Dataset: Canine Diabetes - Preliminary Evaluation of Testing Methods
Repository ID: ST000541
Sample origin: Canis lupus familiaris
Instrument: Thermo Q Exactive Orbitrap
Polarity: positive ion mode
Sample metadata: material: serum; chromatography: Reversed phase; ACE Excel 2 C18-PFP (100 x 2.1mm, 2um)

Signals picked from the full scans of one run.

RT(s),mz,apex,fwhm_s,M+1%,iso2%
591,176.070,6.4e6,2,10,1
594,231.076,3.0e6,2,12,1
595,227.127,3.3e7,2,14,1
595,249.109,1.3e7,2,13,1
595,183.101,1.1e7,2,10,1
595,174.067,6.5e6,2,17,-
595,153.554,2.8e6,2,17,-
595,209.117,1.9e6,2,14,-
595,140.068,1.6e6,11,-,-
597,207.101,3.3e6,2,12,1
599,554.245,1.7e6,5,-,-
600,516.298,1.1e7,3,30,8
600,498.287,9.4e6,3,29,8
600,480.277,4.2e6,3,30,8
600,118.086,3.2e6,4,6,-
600,533.324,8.7e6,3,31,8
600,462.266,2.2e6,3,30,7
600,538.280,1.8e6,4,29,9
600,182.081,7.6e7,2,10,1
600,83.060,1.4e7,3,5,-
600,111.039,8.3e6,14,0,-
600,226.070,7.9e6,2,11,1
600,165.054,6.1e6,2,9,1
600,136.075,4.9e6,2,8,-
600,180.065,2.8e6,2,9,-
600,173.539,6.7e6,3,15,-
600,153.026,1.5e6,3,13,-
610,213.146,1.6e6,2,11,-
612,102.034,6.2e7,136,-,-
613,81.520,9.6e6,84,-,-
613,102.535,5.3e6,137,-,-
613,89.507,1.4e6,1,-,-
617,94.045,1.7e6,152,-,-
617,104.030,1.6e6,123,-,-
620,188.070,2.5e6,2,12,-
629,255.122,2.2e6,2,15,2
632,244.190,2.7e6,2,14,1
633,190.086,6.4e6,2,12,1
640,464.282,1.5e6,4,30,7
640,256.107,1.5e6,2,17,-
649,500.303,3.0e6,4,30,-
652,126.554,1.9e6,2,-,-
652,130.086,1.4e7,2,6,-
652,132.102,8.6e6,2,7,-
652,176.091,6.2e6,2,7,1
652,147.068,2.1e6,2,-,-
655,269.138,4.4e6,2,16,2
656,140.068,1.7e6,14,6,-
657,331.247,4.1e6,2,19,3
657,295.226,1.7e6,2,21,3
664,331.247,5.9e6,2,20,3
667,163.111,4.0e6,2,12,-
669,122.547,7.9e6,163,-,-
679,158.154,1.5e6,2,9,-
680,228.195,1.0e7,15,15,-
680,250.177,8.1e6,14,-,-
683,261.138,2.0e6,3,19,2
685,120.081,8.4e6,2,8,-
685,165.541,6.7e6,2,16,-
685,166.086,5.7e7,2,10,1
685,210.075,4.6e6,2,10,1
685,164.070,1.9e6,2,10,-
685,145.028,1.7e6,2,-,-
685,83.060,1.2e7,6,5,-
686,279.092,3.0e6,2,20,2
687,249.086,1.8e7,2,14,2
687,205.097,1.5e7,2,13,1
687,188.070,4.6e6,2,12,1
687,185.047,2.1e6,2,21,-
687,305.149,1.7e6,2,18,-
689,81.520,6.8e6,67,-,-
691,279.158,1.9e6,2,17,2
696,306.263,1.1e7,2,18,2
696,289.236,1.4e6,2,17,3
699,331.247,4.6e6,3,21,3
708,309.130,2.1e6,2,15,2
723,274.273,6.2e6,2,17,2
730,311.184,1.8e6,2,19,3
751,398.240,6.2e6,3,24,4
752,393.285,1.2e7,2,24,3
752,376.258,7.3e6,2,24,3
752,421.316,1.6e6,3,-,-
753,542.323,1.5e6,2,33,-
754,732.467,3.4e6,3,47,13
758,209.117,6.6e6,2,13,1
760,542.323,3.4e6,2,29,-
765,295.189,5.5e6,2,18,2
769,263.200,2.1e6,2,20,2
777,299.257,1.7e6,2,21,2
778,140.068,1.5e6,12,6,-
778,520.339,6.3e6,3,29,6
779,544.339,3.6e6,3,32,7
782,478.292,3.1e6,2,25,4
782,502.292,1.4e6,2,28,7
786,568.338,1.7e6,2,32,8
787,544.338,7.1e6,2,31,7
787,520.339,2.3e7,3,29,6
787,288.633,2.5e6,3,28,-
787,279.646,2.2e6,3,31,-
787,542.321,2.0e6,3,30,-
791,183.080,2.5e6,3,13,-
791,110.020,1.1e7,276,-,-
791,111.522,3.6e6,70,-,-
792,81.520,2.4e6,7,-,-
795,81.520,2.2e6,10,-,-
800,111.522,3.5e6,6,-,-
802,496.339,2.9e6,3,27,6
803,195.101,1.3e7,2,13,1
804,111.522,3.5e6,3,-,-
805,81.520,1.8e6,3,-,-
809,111.522,3.6e6,5,-,-
811,81.520,1.6e6,3,-,-
813,496.339,2.8e7,3,27,5
813,297.146,1.4e6,4,32,-
813,518.321,2.1e6,3,31,-
814,522.354,1.6e6,4,29,7
815,399.249,7.5e6,2,20,4
815,421.231,2.6e6,2,19,3
819,81.520,1.4e6,5,-,-
820,111.522,3.9e6,12,-,-
822,111.522,3.8e6,1,-,-
824,522.354,9.8e6,3,29,6
824,111.522,3.7e6,2,-,-
825,111.522,3.8e6,2,-,-
831,111.522,4.2e6,7,-,-
834,111.522,4.1e6,3,-,-
843,109.522,5.1e6,272,-,-
843,111.522,4.3e6,8,-,-
847,111.522,4.3e6,7,-,-
851,221.117,2.5e6,2,14,-
851,294.206,1.8e6,3,19,-
851,111.522,4.1e6,2,-,-
852,235.169,2.3e6,2,16,2
855,111.522,4.3e6,3,-,-
857,111.522,4.0e6,1,-,-
858,111.522,4.3e6,2,-,-
858,85.076,1.4e6,2,4,-
860,111.522,4.5e6,4,-,-
865,111.522,4.1e6,3,-,-
866,524.370,5.1e6,4,31,-
867,85.076,1.4e6,1,-,-
867,111.522,4.3e6,3,-,-
868,482.323,3.3e6,3,27,5
870,85.076,1.5e6,2,5,-
870,111.522,4.4e6,5,-,-
878,311.161,1.9e6,6,34,-
878,524.370,4.7e7,4,29,6
878,331.674,1.9e6,4,30,-
878,546.352,1.9e6,5,31,7
883,279.158,3.7e6,2,18,2
883,149.023,1.6e6,2,9,-
883,85.076,1.5e6,2,-,-
886,330.335,2.8e6,4,22,3
888,111.522,4.4e6,14,-,-
891,111.522,4.0e6,2,-,-
892,85.076,1.5e6,2,-,-
897,85.076,1.6e6,1,-,-
898,242.283,2.4e8,5,18,2
898,783.571,2.0e6,106,-,-
898,83.060,2.5e7,10,-,-
899,85.076,2.8e6,2,4,-
900,111.522,4.4e6,18,-,-
902,85.076,2.2e6,3,6,-
907,782.568,4.0e6,111,-,-
911,85.076,2.0e6,4,4,-
914,111.522,4.5e6,5,-,-
918,111.522,4.3e6,4,-,-
919,111.522,4.4e6,1,-,-
920,111.522,4.2e6,2,-,-
922,111.522,4.2e6,1,-,-
923,111.522,4.6e6,2,-,-
923,85.076,2.3e6,4,5,-
926,111.522,4.1e6,1,-,-
928,808.583,1.9e6,140,51,-
929,85.076,1.8e6,4,-,-
930,111.522,4.6e6,6,-,-
935,111.522,4.3e6,1,-,-
938,111.522,4.8e6,3,-,-
939,111.522,4.5e6,1,-,-
941,111.522,4.7e6,2,-,-
943,111.522,4.7e6,2,-,-
948,111.522,5.1e6,8,-,-
950,85.076,2.9e6,1,5,-
952,111.522,4.7e6,1,-,-
958,111.522,5.1e6,8,-,-
960,91.504,2.1e6,233,-,-
961,111.522,5.2e6,7,-,-
969,99.512,2.4e6,279,-,-
970,111.522,5.1e6,4,-,-
971,85.076,2.8e6,3,-,-
973,434.229,3.4e6,92,-,-
973,337.166,1.7e6,3,19,38
974,111.522,5.0e6,4,-,-
975,113.016,3.8e6,233,-,-
978,111.020,6.6e7,233,-,-
978,112.018,2.6e7,233,-,-
978,90.507,5.4e6,233,-,-
978,111.522,5.0e6,8,-,-
979,85.076,2.7e6,4,-,-
980,269.225,2.1e6,3,21,2
